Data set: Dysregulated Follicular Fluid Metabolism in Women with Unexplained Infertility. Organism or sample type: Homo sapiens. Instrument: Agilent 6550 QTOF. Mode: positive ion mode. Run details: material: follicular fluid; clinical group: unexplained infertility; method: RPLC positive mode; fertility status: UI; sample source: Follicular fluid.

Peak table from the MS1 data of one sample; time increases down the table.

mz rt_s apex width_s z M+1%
191.0112 146 8.5e3 222 - -
194.0783 146 8.1e3 43 - -
174.1456 146 5.7e3 34 - -
168.0626 146 5.4e3 38 - -
124.0378 146 2.0e3 95 - -
144.0625 146 1.7e3 82 - -
286.1240 146 1.4e3 43 - -
178.0666 146 1.2e3 35 - -
174.0534 146 1.1e3 105 - -
200.0907 146 1.0e3 112 - -
176.0673 146 1.0e3 64 - -
207.0768 146 8.3e2 91 - -
205.0452 146 6.0e2 31 - -
323.1434 146 5.2e2 31 - -
315.2270 150 5.0e3 191 - -
148.0374 150 1.8e3 65 - -
227.1232 150 1.7e3 85 - -
223.0935 150 1.1e3 47 - -
137.1298 150 7.6e2 29 - -
234.0763 150 7.4e2 44 - -
233.0162 150 6.8e2 22 - -
228.1215 150 6.8e2 38 - -
251.0493 150 6.6e2 70 - -
276.1757 150 6.2e2 47 - -
187.0904 154 8.5e3 61 - -
218.1713 154 4.8e3 52 1 20
213.1150 154 1.4e3 74 - -
319.1601 154 1.3e3 40 - -
126.0535 154 1.1e3 119 - -
271.1622 154 9.6e2 89 - -
244.1104 154 8.3e2 48 - -
397.0831 154 8.1e2 49 - -
252.1410 154 5.8e2 48 - -
140.1087 154 4.9e2 35 - -
136.0624 159 2.0e4 220 - -
236.0630 159 4.3e3 73 1 22
112.9761 159 2.5e3 232 - -
202.1036 159 2.4e3 32 - -
108.0659 159 2.4e3 92 - -
190.0838 159 1.8e3 43 - -
152.0526 159 1.6e3 104 - -
169.1294 159 1.2e3 48 - -
100.0367 159 9.0e2 125 - -
271.2337 159 8.7e2 70 - -
254.1455 159 7.9e2 38 - -
284.2901 159 7.5e2 87 - -
175.9931 159 7.0e2 115 - -
273.0099 159 6.7e2 68 - -
238.1000 159 6.0e2 74 - -
145.0470 163 9.9e3 48 - -
163.0489 163 2.1e3 73 - -
134.0649 163 1.4e3 57 - -
126.0985 163 1.3e3 61 - -
239.0477 163 1.1e3 128 - -
191.0809 163 1.1e3 70 - -
161.0552 163 1.1e3 52 - -
133.9704 163 8.8e2 23 - -
161.0681 163 8.7e2 71 - -
291.1176 163 8.1e2 40 - -
128.9488 163 8.0e2 138 - -
276.9746 163 7.8e2 87 - -
218.0528 163 7.7e2 95 - -
183.1443 163 6.9e2 49 - -
251.0928 163 6.8e2 44 - -
232.1132 163 5.8e2 62 - -
198.9980 168 3.5e3 228 - -
200.1247 168 2.4e3 69 - -
218.0200 168 1.3e3 169 - -
219.1028 168 1.3e3 93 - -
164.0801 168 1.3e3 102 - -
239.9710 168 7.8e2 35 - -
231.0941 168 7.1e2 27 - -
202.9967 168 5.5e2 36 - -
263.0257 172 6.8e3 72 1 14
176.1252 172 5.2e3 39 - -
190.0294 172 1.9e3 53 - -
174.1098 172 1.6e3 73 - -
134.0671 172 1.3e3 87 - -
111.0171 172 1.1e3 68 - -
169.0325 172 1.1e3 28 - -
211.1308 172 8.9e2 48 - -
139.0155 172 5.9e2 62 - -
215.0570 172 5.8e2 31 - -
302.9072 172 4.9e2 40 - -
143.1153 177 1.3e4 48 - -
105.0352 177 3.2e3 57 - -
172.0142 177 1.4e3 26 - -
191.9370 177 6.4e2 50 - -
223.0678 177 4.9e2 46 - -
331.2209 177 4.8e2 40 - -
118.1204 181 7.8e3 51 - -
158.1150 181 5.4e3 44 - -
178.0691 181 9.9e2 44 - -
179.0267 181 5.9e2 26 - -
132.9704 186 1.1e4 304 - -
160.1306 186 5.6e3 55 - -
181.0922 186 4.3e3 82 - -
198.1276 186 3.7e3 74 - -
100.1104 186 1.3e3 61 - -
251.1570 186 1.2e3 78 - -
